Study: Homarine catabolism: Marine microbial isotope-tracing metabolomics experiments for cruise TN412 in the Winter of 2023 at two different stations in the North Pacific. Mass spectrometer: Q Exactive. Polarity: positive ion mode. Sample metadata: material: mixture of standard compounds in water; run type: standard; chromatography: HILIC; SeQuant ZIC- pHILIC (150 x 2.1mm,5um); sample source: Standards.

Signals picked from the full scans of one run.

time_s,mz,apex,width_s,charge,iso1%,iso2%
1443,136.062,2.2e4,6,-,-,-
1444,179.997,7.0e4,76,-,-,-
1444,163.033,3.4e4,69,-,-,-
1444,369.898,3.2e4,19,-,-,-
1444,199.181,3.0e4,5,-,-,-
1444,221.987,2.4e4,15,-,-,-
1445,222.953,1.0e5,67,-,-,-
1445,223.987,9.1e4,82,-,-,-
1445,98.991,8.9e4,4,-,-,-
1445,218.955,6.9e4,30,-,-,-
1445,219.990,6.7e4,64,-,-,-
1445,266.942,3.0e4,61,-,-,-
1445,311.966,2.8e4,51,-,-,-
1445,220.953,2.3e4,14,-,-,-
1446,83.038,9.3e4,8,-,-,-
1446,238.951,5.7e4,70,-,-,-
1446,328.904,5.5e4,20,-,-,-
1446,127.075,4.6e4,6,-,-,-
1446,198.962,4.5e4,20,-,-,-
1446,179.964,3.8e4,23,-,-,-
1446,252.916,3.4e4,11,-,-,-
1446,173.081,2.5e4,44,-,-,-
1446,180.998,2.3e4,20,-,-,-
1447,292.908,7.7e4,13,-,-,-
1447,128.082,2.3e4,8,-,-,-
1448,119.036,8.3e4,112,-,-,-
1448,92.043,2.7e4,10,-,-,-
1448,228.934,2.6e4,7,-,-,-
1448,217.098,2.4e4,13,-,-,-
1449,310.906,2.9e4,23,-,-,-
1449,137.984,2.9e4,67,-,-,-
1449,358.880,2.8e4,19,-,-,-
1450,88.024,2.5e4,14,-,-,-
1451,127.075,3.3e4,7,-,-,-
1451,77.009,3.2e4,39,-,-,-
1451,219.956,2.2e4,20,-,-,-
1452,232.114,3.0e4,47,-,-,-
1452,98.995,2.9e4,17,-,-,-
1452,151.097,2.4e4,20,-,-,-
1453,117.103,2.4e4,13,-,-,-
1454,237.954,6.6e4,70,-,-,-
1454,199.996,3.0e4,30,-,-,-
1454,234.134,2.4e4,57,-,-,-
1455,94.546,7.5e4,21,-,-,-
1455,234.116,2.6e4,38,-,-,-
1455,88.023,2.5e4,6,-,-,-
1455,214.254,2.3e4,4,-,-,-
1455,110.009,2.3e4,17,-,-,-
1456,223.953,3.8e4,65,-,-,-
1456,330.902,2.3e4,44,-,-,-
1457,370.895,3.0e4,30,-,-,-
1458,161.041,2.2e4,14,-,-,-
1459,178.023,2.9e4,17,-,-,-
1459,157.029,2.4e4,64,-,-,-
1460,94.546,7.9e4,9,-,-,-
1461,198.008,7.2e4,77,-,-,-
1461,127.075,4.9e4,7,-,-,-
1462,83.038,1.2e5,13,-,-,-
1462,112.076,2.7e4,33,-,-,-
1462,153.127,2.5e4,15,-,-,-
1462,98.995,2.4e4,33,-,-,-
1464,202.005,2.8e4,96,-,-,-
1465,103.051,6.5e4,32,-,-,-
1466,83.038,1.3e5,7,-,-,-
1466,91.051,3.0e4,31,-,-,-
1467,70.066,7.7e4,46,-,-,-
1467,271.008,3.0e4,31,-,-,-
1467,217.006,2.4e4,27,-,-,-
1467,121.101,2.3e4,61,-,-,-
1468,142.004,6.6e4,32,-,-,-
1468,112.062,6.4e4,24,-,-,-
1468,99.532,4.8e4,29,-,-,-
1468,128.019,3.7e4,65,-,-,-
1468,224.988,2.9e4,51,-,-,-
1468,115.087,2.4e4,23,-,-,-
1468,217.097,2.2e4,10,-,-,-
1469,136.997,5.0e4,28,-,-,-
1469,95.061,4.5e4,12,-,-,-
1469,98.978,3.4e4,12,-,-,-
1469,71.530,2.2e4,6,-,-,-
1470,253.965,2.2e4,9,-,-,-
1470,123.010,2.2e4,15,-,-,-
1471,154.948,6.6e4,76,-,-,-
1471,140.017,4.1e4,30,-,-,-
1471,92.043,3.1e4,40,-,-,-
1471,83.540,2.6e4,9,-,-,-
1473,233.122,2.9e4,10,-,-,-
1473,86.080,2.2e4,9,-,-,-
1475,128.082,4.5e4,12,-,-,-
1475,88.024,3.0e4,21,-,-,-
1475,108.045,2.7e4,19,-,-,-
1475,127.017,2.2e4,10,-,-,-
1476,92.542,3.4e4,20,-,-,-
1476,106.087,2.9e4,18,-,-,-
1476,101.985,2.6e4,26,-,-,-
1477,91.543,1.5e5,48,-,-,-
1477,94.546,8.0e4,19,-,-,-
1477,370.895,3.4e4,23,-,-,-
1477,111.067,3.2e4,38,-,-,-
1477,184.057,2.7e4,17,-,-,-
